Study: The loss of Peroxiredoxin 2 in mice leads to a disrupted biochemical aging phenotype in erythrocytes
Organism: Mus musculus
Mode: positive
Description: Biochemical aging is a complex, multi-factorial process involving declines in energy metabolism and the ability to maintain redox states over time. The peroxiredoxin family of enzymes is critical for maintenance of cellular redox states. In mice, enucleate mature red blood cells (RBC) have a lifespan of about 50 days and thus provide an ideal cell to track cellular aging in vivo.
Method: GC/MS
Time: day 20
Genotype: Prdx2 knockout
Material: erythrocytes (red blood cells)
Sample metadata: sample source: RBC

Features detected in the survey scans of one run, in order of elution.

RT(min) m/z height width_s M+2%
5.04 190.1 1.3e5 1 -
5.04 252.0 1.3e5 1 -
5.04 71.1 8.8e4 4 -
5.04 143.2 8.6e4 1 -
5.04 177.1 7.1e4 2 -
5.04 350.8 6.9e4 1 -
5.04 169.8 6.9e4 2 -
5.04 125.0 6.5e4 1 -
5.04 88.9 8.9e4 2 -
5.04 163.1 8.2e4 1 -
5.05 144.2 1.0e5 1 -
5.05 120.1 8.3e4 4 -
5.05 145.9 6.4e4 1 -
5.06 281.2 1.6e5 6 -
5.07 170.2 1.1e5 2 -
5.07 76.4 1.0e5 3 -
5.07 70.1 7.7e4 3 -
5.07 97.0 7.3e4 2 -
5.08 102.1 7.0e4 2 -
5.08 100.1 2.6e5 1 -
5.09 59.1 1.9e5 2 -
5.09 157.4 1.6e5 2 -
5.10 133.1 1.4e5 2 -
5.10 208.1 1.4e5 3 -
5.10 145.8 7.4e4 1 -
5.10 58.2 1.5e5 3 -
5.10 95.8 8.6e4 1 -
5.10 130.3 6.7e4 2 -
5.11 188.3 1.5e5 3 -
5.11 216.2 8.1e4 1 -
5.11 188.0 1.7e5 1 -
5.11 190.1 7.5e4 3 -
5.12 355.0 1.3e5 2 23
5.13 355.2 1.3e5 2 22
5.13 149.2 1.1e5 3 -
5.13 267.2 7.7e4 2 -
5.13 204.3 9.8e4 2 -
5.13 145.5 8.5e4 2 -
5.14 148.1 1.5e5 4 -
5.14 190.5 8.1e4 2 -
5.14 131.1 7.9e4 6 -
5.14 118.8 6.7e4 1 -
5.14 146.3 1.2e5 2 -
5.15 59.3 7.4e4 3 -
5.16 116.1 7.9e4 1 -
5.20 120.0 8.8e4 3 -
5.20 191.2 1.3e5 1 -
5.20 68.5 7.0e4 3 -
5.21 149.2 7.8e4 3 -
5.22 192.2 3.1e5 2 -
5.22 242.1 2.2e5 1 12
5.22 193.1 8.3e4 2 -
5.22 241.3 8.2e4 1 -
5.22 99.7 7.7e4 2 -
5.22 100.1 2.3e5 1 -
5.22 76.1 1.0e5 6 -
5.23 191.6 1.4e5 2 -
5.23 242.4 7.8e4 2 -
5.25 116.8 8.2e4 2 -
5.26 96.2 7.0e4 3 -
5.28 179.0 7.5e4 2 -
5.28 131.1 9.0e4 2 -
5.28 86.2 7.1e4 2 -
5.28 179.3 6.8e4 2 -
5.30 192.1 1.5e5 4 -
5.30 84.0 3.2e5 1 -
5.30 196.2 1.4e5 2 -
5.30 70.1 1.3e5 1 -
5.30 68.1 9.0e4 1 -
5.30 95.9 6.9e4 1 -
5.30 82.2 6.7e4 1 -
5.30 67.1 6.6e4 1 -
5.31 100.1 8.3e4 2 -
5.31 181.0 6.8e4 2 -
5.31 282.2 1.2e5 1 -
5.32 146.3 9.2e4 1 -
5.32 58.1 7.4e4 1 -
5.32 103.0 1.3e5 2 -
5.32 55.1 9.9e4 2 -
5.32 64.1 7.8e4 1 -
5.32 78.1 2.9e5 1 -
5.32 72.2 2.8e5 3 -
5.32 188.2 1.9e5 2 -
5.32 57.1 1.6e5 1 -
5.32 133.1 1.5e5 2 -
5.32 63.0 1.3e5 1 -
5.32 51.1 1.3e5 2 -
5.32 216.2 1.3e5 2 -
5.32 89.2 1.2e5 1 -
5.32 79.1 1.1e5 1 -
5.32 59.1 1.1e5 2 -
5.32 56.1 1.1e5 2 -
5.32 115.1 9.5e4 1 -
5.32 104.2 9.3e4 2 -
5.32 119.1 8.7e4 2 -
5.33 103.3 8.5e4 2 -
5.33 68.2 8.5e4 1 -
5.33 52.2 6.6e4 2 -
5.34 96.2 1.1e5 1 -
5.34 66.0 1.1e5 3 -
